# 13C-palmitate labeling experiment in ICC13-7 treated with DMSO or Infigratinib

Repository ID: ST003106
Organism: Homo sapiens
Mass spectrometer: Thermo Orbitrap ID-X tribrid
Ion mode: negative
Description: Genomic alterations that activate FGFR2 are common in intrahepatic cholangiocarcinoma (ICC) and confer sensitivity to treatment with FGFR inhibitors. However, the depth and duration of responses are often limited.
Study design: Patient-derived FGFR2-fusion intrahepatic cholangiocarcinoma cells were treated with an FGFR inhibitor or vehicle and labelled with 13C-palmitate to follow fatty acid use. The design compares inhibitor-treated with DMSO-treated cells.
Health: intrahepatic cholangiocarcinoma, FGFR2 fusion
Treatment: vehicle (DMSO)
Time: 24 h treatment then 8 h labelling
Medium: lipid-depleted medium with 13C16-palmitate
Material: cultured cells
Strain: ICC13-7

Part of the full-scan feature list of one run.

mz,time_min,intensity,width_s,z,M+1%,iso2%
159.103,2.47,2.8e5,4,1,9,-
240.026,2.47,2.4e5,11,-,-,-
251.071,2.47,1.7e5,9,-,-,-
141.056,2.47,1.5e5,5,-,-,-
225.077,2.47,1.1e5,11,-,-,-
136.017,2.47,8.5e4,11,-,-,-
129.056,2.48,1.0e6,6,1,1,-
129.092,2.48,4.2e5,6,-,-,-
145.087,2.48,2.9e5,4,1,10,27
157.123,2.51,3.2e5,7,-,-,-
173.082,2.51,2.1e5,7,-,-,-
159.103,2.51,2.0e5,6,1,13,-
192.981,2.51,1.4e5,4,-,-,-
229.054,2.51,1.0e5,15,-,-,-
339.145,2.51,8.5e4,13,-,-,-
165.092,2.51,8.2e4,7,-,-,-
134.895,2.52,5.0e5,4,-,-,-
153.023,2.52,4.8e5,6,-,-,-
159.066,2.52,4.7e5,9,-,-,-
141.003,2.52,2.5e5,6,-,-,-
170.068,2.52,2.4e5,6,-,-,-
127.076,2.52,2.2e5,15,-,-,-
141.056,2.52,1.5e5,4,-,-,-
143.071,2.54,7.1e5,4,1,8,-
85.030,2.54,4.8e5,11,-,-,-
157.087,2.54,4.5e5,7,-,-,-
297.153,2.54,3.9e5,22,-,-,-
131.071,2.54,2.3e5,7,-,-,-
194.906,2.54,1.7e5,7,-,-,-
161.082,2.54,1.5e5,9,-,-,-
202.108,2.54,1.3e5,11,-,-,-
103.040,2.54,1.3e5,13,-,-,-
197.082,2.54,8.1e4,4,-,-,-
203.129,2.54,7.7e4,17,-,-,-
116.080,2.56,8.7e5,9,-,-,-
159.066,2.56,3.6e5,5,1,10,-
172.098,2.58,1.3e6,5,1,9,2
143.108,2.58,8.0e5,15,-,-,-
135.045,2.58,2.7e5,5,-,-,-
206.082,2.58,2.6e5,11,-,-,-
208.089,2.58,1.5e5,9,-,-,-
141.056,2.58,1.1e5,8,-,-,-
100.986,2.58,1.0e5,15,-,-,-
171.066,2.58,1.0e5,11,-,-,-
101.061,2.58,1.0e5,4,-,-,-
206.997,2.58,8.0e4,9,-,-,-
175.043,2.59,1.1e6,13,-,-,-
129.092,2.59,2.7e5,11,-,-,-
136.892,2.59,1.2e5,8,-,-,-
174.105,2.62,9.0e5,7,1,7,-
129.092,2.62,5.1e5,13,-,-,-
185.118,2.62,3.8e5,4,-,-,-
135.045,2.62,3.5e5,6,1,7,-
187.098,2.62,3.1e5,7,-,-,-
157.123,2.62,2.5e5,9,-,-,-
194.906,2.62,2.1e5,18,-,-,-
185.082,2.62,1.2e5,13,-,-,-
243.033,2.62,7.4e4,11,-,-,-
129.056,2.63,8.7e5,10,-,-,-
175.043,2.63,4.5e5,4,-,-,-
145.087,2.63,1.5e5,9,-,-,-
137.024,2.63,1.4e5,7,-,-,-
178.087,2.63,7.6e4,5,-,-,-
124.991,2.65,1.3e6,8,1,1,4
121.029,2.65,9.3e5,4,1,12,-
174.105,2.65,8.6e5,10,1,7,-
185.118,2.65,5.4e5,8,1,9,-
117.929,2.65,4.4e5,20,-,-,-
159.066,2.65,3.2e5,8,-,-,-
136.892,2.65,3.0e5,13,-,-,-
141.924,2.65,2.2e5,15,-,-,-
130.087,2.65,2.0e5,9,-,-,-
173.082,2.65,1.5e5,18,-,-,-
199.098,2.65,1.4e5,22,-,-,-
189.113,2.65,1.2e5,11,-,-,-
237.134,2.65,1.2e5,13,-,-,-
305.116,2.65,1.2e5,15,-,-,-
97.066,2.65,1.1e5,13,-,-,-
118.927,2.65,9.6e4,15,-,-,-
119.071,2.65,8.6e4,9,-,-,-
73.030,2.65,7.7e4,31,-,-,-
193.054,2.65,7.5e4,21,-,-,-
175.043,2.66,1.3e6,13,-,-,-
134.895,2.66,9.6e5,20,-,-,-
157.087,2.66,1.9e5,15,-,-,-
206.977,2.69,1.1e6,11,1,7,-
156.996,2.69,5.7e5,4,1,9,4
131.071,2.69,4.3e5,6,1,14,-
145.087,2.69,3.5e5,9,-,-,-
255.233,2.69,2.8e5,13,-,-,-
205.981,2.69,1.8e5,11,-,-,-
173.082,2.69,1.2e5,9,-,-,-
126.936,2.70,1.1e6,7,1,3,1
129.056,2.70,3.9e5,7,-,-,-
126.936,2.72,1.5e6,7,1,2,94
82.946,2.72,6.7e5,11,-,-,-
125.024,2.72,1.8e5,13,-,-,-
105.056,2.72,1.1e5,8,-,-,-
179.035,2.72,7.8e4,4,-,-,-
204.985,2.72,7.5e4,9,-,-,-
